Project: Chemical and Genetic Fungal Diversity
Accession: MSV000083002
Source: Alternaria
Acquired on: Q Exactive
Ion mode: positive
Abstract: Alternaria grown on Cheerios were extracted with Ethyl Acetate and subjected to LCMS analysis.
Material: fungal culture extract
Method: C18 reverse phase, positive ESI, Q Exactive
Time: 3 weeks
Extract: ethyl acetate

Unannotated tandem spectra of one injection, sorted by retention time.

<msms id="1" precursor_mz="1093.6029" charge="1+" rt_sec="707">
<MZ>412.156 438.141 465.131 467.212 483.207 484.214 607.245 609.259 662.301 664.314 680.309 878.485 895.731 896.494</MZ>
<height>58 39 100 37 26 33 32 68 28 28 67 73 38 81</height>
</msms>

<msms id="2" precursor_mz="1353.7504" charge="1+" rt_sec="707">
<MZ>412.156 484.213 485.219 501.217 502.224 525.240 697.311 769.383 841.441 869.474 912.492 913.494 924.458 1353.738</MZ>
<height>42 50 14 21 41 28 17 18 46 14 100 29 14 79</height>
</msms>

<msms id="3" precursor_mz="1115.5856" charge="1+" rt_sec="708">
<MZ>163.024 412.156 465.132 484.215 502.223 596.253 609.298 650.324 825.447 839.424 878.484 896.496 897.500 1115.585</MZ>
<height>20 56 33 36 28 30 63 28 70 23 20 100 25 89</height>
</msms>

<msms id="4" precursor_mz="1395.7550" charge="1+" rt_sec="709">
<MZ>236.089 380.219 412.156 484.214 502.224 525.243 771.320 841.441 912.492 935.482 936.485 966.464 1351.731 1395.753</MZ>
<height>17 16 24 31 16 12 10 12 13 29 17 9 18 100</height>
</msms>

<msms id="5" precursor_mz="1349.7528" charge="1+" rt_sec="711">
<MZ>236.089 398.141 412.156 483.206 484.213 502.224 525.241 827.428 841.442 912.491 920.459 921.464 935.480 1349.750</MZ>
<height>7 6 12 8 25 12 10 8 7 7 18 12 6 100</height>
</msms>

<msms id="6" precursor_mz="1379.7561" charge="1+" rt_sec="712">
<MZ>236.089 380.218 412.156 430.167 484.213 485.218 502.224 525.241 769.383 841.440 935.480 950.465 951.470 1379.756</MZ>
<height>10 9 26 9 28 9 20 12 9 10 8 17 10 100</height>
</msms>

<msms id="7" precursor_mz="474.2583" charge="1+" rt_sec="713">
<MZ>62.982 173.005 190.084 214.081 229.068 241.069 268.129 273.058 403.207 404.215 430.232 434.265 456.248 474.258</MZ>
<height>7 5 6 2 31 5 2 26 2 5 7 5 8 100</height>
</msms>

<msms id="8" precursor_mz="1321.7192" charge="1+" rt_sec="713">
<MZ>149.008 236.089 380.218 412.156 434.265 484.213 502.225 524.205 893.435 912.492 917.472 935.481 936.484 1321.715</MZ>
<height>9 23 23 11 10 16 8 8 11 7 8 100 17 74</height>
</msms>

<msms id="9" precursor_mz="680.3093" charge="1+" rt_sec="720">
<MZ>364.072 412.156 421.141 438.145 439.202 465.131 466.135 483.205 495.266 551.328 609.260 610.263 637.290 680.310</MZ>
<height>13 40 12 24 14 100 15 11 24 11 92 21 27 38</height>
</msms>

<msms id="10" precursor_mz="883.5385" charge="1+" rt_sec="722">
<MZ>400.205 402.221 418.216 419.175 454.252 472.263 473.267 526.310 579.300 593.316 739.424 811.481 812.485 883.538</MZ>
<height>15 8 14 7 26 93 14 8 27 10 23 54 20 100</height>
</msms>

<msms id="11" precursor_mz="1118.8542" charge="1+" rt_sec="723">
<MZ>81.068 95.083 220.094 319.224 321.239 601.518 623.497 639.494 640.498 641.509 920.735 921.749 922.752 1118.855</MZ>
<height>3 3 24 5 15 3 3 17 3 13 4 100 23 72</height>
</msms>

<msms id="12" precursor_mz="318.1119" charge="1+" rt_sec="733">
<MZ>244.860 253.038 254.069 254.844 272.080 272.854 273.084 277.085 277.859 290.091 295.096 295.870 313.106 318.113</MZ>
<height>11 5 12 11 100 26 7 8 6 29 36 9 5 10</height>
</msms>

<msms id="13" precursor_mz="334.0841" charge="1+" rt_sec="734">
<MZ>158.974 176.984 181.990 252.031 269.010 270.042 271.045 287.056 288.052 289.056 293.058 294.061 311.068 334.084</MZ>
<height>10 5 2 7 2 68 5 3 72 5 100 9 24 45</height>
</msms>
